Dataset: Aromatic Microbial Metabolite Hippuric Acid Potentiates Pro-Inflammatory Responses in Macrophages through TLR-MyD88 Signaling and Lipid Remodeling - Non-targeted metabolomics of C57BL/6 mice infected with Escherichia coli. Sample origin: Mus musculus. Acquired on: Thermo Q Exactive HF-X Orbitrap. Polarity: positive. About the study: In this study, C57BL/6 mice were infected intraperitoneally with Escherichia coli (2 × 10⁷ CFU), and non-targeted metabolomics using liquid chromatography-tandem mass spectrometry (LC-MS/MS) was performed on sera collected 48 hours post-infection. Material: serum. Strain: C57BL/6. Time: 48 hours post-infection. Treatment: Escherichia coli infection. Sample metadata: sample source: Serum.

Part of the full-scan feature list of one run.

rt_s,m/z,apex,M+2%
167,148.0607,1.5e6,-
167,314.2329,1.5e6,-
167,190.0502,1.5e6,-
167,232.1184,1.4e6,-
167,124.0526,1.2e6,-
167,257.1575,1.1e6,-
167,80.0497,1.0e6,-
167,358.2592,1.0e6,-
167,538.0444,8.0e5,-
167,219.1383,7.8e5,-
167,149.0965,6.7e5,-
167,110.0505,6.6e5,-
167,546.0351,6.5e5,-
167,161.1328,5.6e5,-
167,230.1027,5.1e5,-
167,137.0600,4.4e5,-
167,502.3290,4.2e5,-
167,419.7753,3.8e5,-
167,128.0708,2.9e5,-
168,188.0670,6.8e6,-
168,156.0406,5.7e6,-
168,108.0446,4.6e6,-
168,231.1344,4.2e6,-
168,172.0972,2.9e6,-
168,203.0778,2.8e6,-
168,247.1082,2.7e6,-
168,152.0711,1.9e6,-
168,130.0502,1.9e6,-
168,462.1977,1.8e6,-
168,243.1076,1.7e6,-
168,69.0337,1.5e6,-
168,249.1853,1.5e6,-
168,247.1698,1.3e6,-
168,204.1234,1.3e6,-
168,199.0467,1.2e6,-
168,128.0457,1.1e6,-
168,251.1282,1.1e6,-
168,436.2547,8.4e5,-
168,148.0972,7.7e5,-
168,179.1434,6.1e5,-
